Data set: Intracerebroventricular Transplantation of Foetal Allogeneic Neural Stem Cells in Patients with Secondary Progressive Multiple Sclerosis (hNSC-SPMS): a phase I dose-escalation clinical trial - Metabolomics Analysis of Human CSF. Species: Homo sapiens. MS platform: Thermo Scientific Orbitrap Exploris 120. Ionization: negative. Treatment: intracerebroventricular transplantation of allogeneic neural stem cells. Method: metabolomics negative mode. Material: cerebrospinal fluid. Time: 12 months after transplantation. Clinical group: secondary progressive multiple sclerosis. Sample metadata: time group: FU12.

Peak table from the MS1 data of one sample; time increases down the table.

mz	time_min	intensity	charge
217.8540	3.33	1.9e5	-
174.8872	3.33	1.5e5	-
658.0975	3.33	3.3e5	1
423.0743	3.33	1.1e5	-
595.1022	3.34	9.6e5	1
375.2935	3.34	7.9e5	-
824.1451	3.34	5.4e5	1
269.2486	3.34	4.3e5	-
221.1215	3.34	3.3e5	-
524.1118	3.34	1.2e5	-
293.1793	3.34	9.4e4	-
126.9359	3.34	7.3e4	-
511.3586	3.34	9.3e5	-
587.3393	3.34	7.3e5	1
443.2420	3.34	3.9e5	-
627.5567	3.34	3.2e5	1
678.5528	3.34	2.8e5	-
536.3808	3.34	2.3e5	-
519.3909	3.34	2.3e5	-
653.4592	3.34	2.1e5	1
569.3288	3.34	1.8e5	1
441.2630	3.34	1.8e5	-
172.9580	3.34	1.3e5	-
365.1641	3.34	1.3e5	-
340.2032	3.34	1.2e5	-
138.8601	3.34	1.1e5	-
701.5943	3.35	2.7e5	-
312.1722	3.35	2.0e5	-
679.5462	3.35	1.9e5	-
253.2174	3.35	1.1e5	-
298.1564	3.35	8.5e4	-
474.3880	3.35	9.1e4	-
110.9758	3.35	7.0e4	-
173.0455	3.35	6.8e4	-
613.5414	3.36	3.9e5	1
455.2316	3.36	2.9e5	-
731.0667	3.36	1.7e5	-
149.0608	3.36	1.6e5	-
873.6493	3.36	1.3e5	-
281.2487	3.36	1.0e5	-
507.3691	3.36	1.0e5	-
146.0346	3.36	9.7e4	-
465.3069	3.36	9.2e4	-
535.4026	3.36	9.2e4	-
785.6696	3.36	7.6e4	-
733.0647	3.36	7.3e4	-
158.9118	3.36	7.2e4	-
241.2174	3.36	7.2e4	-
400.3069	3.36	1.3e6	1
582.1042	3.36	2.3e5	-
583.1008	3.36	1.7e5	-
599.5256	3.36	1.0e5	-
611.5256	3.36	9.0e4	-
683.5830	3.36	3.1e5	-
617.4822	3.36	2.9e5	1
641.5729	3.36	2.7e5	1
256.2364	3.36	1.3e5	-
561.3649	3.36	1.0e5	-
497.2190	3.36	1.0e5	-
729.5528	3.36	8.1e4	-
134.0347	3.36	7.1e4	-
533.3519	3.37	3.4e5	-
473.3851	3.37	3.1e5	-
93.0206	3.37	1.8e5	-
702.5971	3.37	1.4e5	-
831.6934	3.37	1.4e5	-
655.4215	3.37	1.0e5	-
163.0400	3.37	9.6e4	-
835.1877	3.38	1.2e6	-
581.1040	3.38	5.7e5	-
815.1788	3.38	3.3e5	-
477.2892	3.38	3.0e5	-
816.1791	3.38	2.9e5	-
837.1862	3.38	2.8e5	-
445.2392	3.38	1.5e5	-
241.0389	3.38	1.1e5	-
680.5501	3.38	8.3e4	-
309.1743	3.38	8.2e4	-
279.1636	3.38	8.1e4	-
511.3687	3.38	8.0e4	-
160.8681	3.38	6.7e4	-
897.1854	3.38	1.2e6	1
821.1165	3.38	6.6e5	1
857.0928	3.38	5.9e5	1
677.5494	3.38	4.6e5	-
822.1662	3.38	4.0e5	1
371.0657	3.38	2.1e5	1
884.1124	3.38	1.5e5	1
732.0671	3.38	1.3e5	-
901.1816	3.38	1.2e5	-
172.9580	3.38	1.2e5	-
669.2983	3.38	1.2e5	-
590.3389	3.38	9.8e4	-
444.2452	3.38	9.2e4	-
441.2631	3.38	8.1e4	-
464.1136	3.38	6.7e4	-
94.9251	3.39	1.6e5	-
631.0784	3.39	9.9e4	-
877.1055	3.39	7.7e4	-
407.2658	3.39	6.7e4	-
93.0205	3.39	1.2e5	-
248.5818	3.39	1.0e5	-
365.2465	3.40	3.7e5	-
650.1257	3.40	7.9e4	-
584.1021	3.40	6.7e4	-
367.2433	3.40	1.1e5	-
955.1226	3.40	1.1e5	1
257.8464	3.40	8.7e4	-
900.1820	3.41	2.4e5	-
817.1773	3.41	2.0e5	1
611.1330	3.41	1.8e5	1
838.1850	3.41	1.2e5	1
836.1874	3.41	6.8e5	-
729.1780	3.41	3.9e5	1
724.1438	3.41	2.2e5	1
93.0206	3.41	1.2e5	-
80.9168	3.41	5.1e5	-
951.1249	3.41	4.6e5	1
269.2486	3.42	3.0e5	1
825.1424	3.42	1.2e5	1
613.1308	3.42	7.6e4	-
804.1611	3.42	7.4e4	-
861.0739	3.43	3.5e5	-
862.0751	3.43	3.5e5	1
810.1314	3.43	3.1e5	-
654.0895	3.43	9.2e4	-
160.9374	3.43	8.4e4	-
835.1320	3.43	7.2e4	-
93.0206	3.44	1.5e5	-
873.1075	3.44	1.4e5	-
201.9061	3.44	1.4e5	-
261.9846	3.44	8.4e4	-
653.0885	3.44	1.2e5	-
811.1307	3.44	1.0e5	-
895.1546	3.45	9.5e5	1
805.1041	3.45	3.4e5	1
872.1100	3.45	1.2e5	-
898.1531	3.45	1.2e5	1
737.1234	3.45	8.3e4	1
611.0969	3.45	8.3e4	-
171.8318	3.45	8.0e4	-
511.1084	3.45	7.6e4	-
565.1092	3.45	6.9e4	-
579.1247	3.45	3.3e5	1
519.1036	3.46	5.2e5	1
857.0929	3.46	2.6e5	1
822.1165	3.46	1.5e5	1
403.0922	3.46	1.4e5	-
475.1317	3.46	1.3e5	1
555.0801	3.46	1.2e5	1
731.0665	3.46	1.0e5	1
160.9373	3.46	1.0e5	-
535.1533	3.46	9.4e4	-
894.1565	3.46	1.1e6	-
930.1332	3.46	7.5e5	-
803.1061	3.46	6.5e5	1
807.1030	3.46	8.6e4	-
389.0765	3.46	8.6e4	-
897.1536	3.47	2.7e5	-
877.1057	3.47	1.2e5	1
820.1910	3.47	8.1e4	1
819.1923	3.47	6.8e4	-
795.1469	3.47	1.2e6	1
371.0659	3.47	3.1e5	1
822.1662	3.47	2.6e5	1
669.1393	3.47	1.0e5	-
649.1074	3.47	7.4e4	-
705.0971	3.47	7.0e4	-
119.9470	3.48	1.3e5	-
161.9136	3.49	2.1e5	-
295.2643	3.49	8.0e4	-
393.2959	3.49	7.3e4	-
667.1413	3.49	2.3e5	1
679.5465	3.49	7.7e4	-
163.0399	3.49	6.6e4	-
595.1018	3.50	2.2e5	1
94.9251	3.50	1.6e5	-
481.0979	3.50	6.7e4	-
149.0096	3.50	2.4e5	-
92.9280	3.50	2.3e5	-
793.1680	3.50	2.1e5	1
118.9695	3.50	1.1e5	-
536.3810	3.50	1.0e5	-
783.0911	3.50	9.3e4	1
277.1843	3.50	8.3e4	-
647.1098	3.50	7.6e4	-
569.3288	3.50	7.3e4	-
341.1740	3.50	5.9e5	-
299.0264	3.50	2.6e5	-
343.1710	3.50	2.3e5	-
671.1179	3.50	8.3e4	-
136.8920	3.51	5.1e5	-
929.1328	3.52	9.1e5	-
931.1309	3.52	9.1e5	1
956.1513	3.52	2.9e5	1
373.0452	3.53	2.9e5	1
447.0641	3.53	1.6e5	-
824.1454	3.53	4.4e5	1
761.1498	3.53	3.4e5	1
136.8632	3.53	3.4e5	-
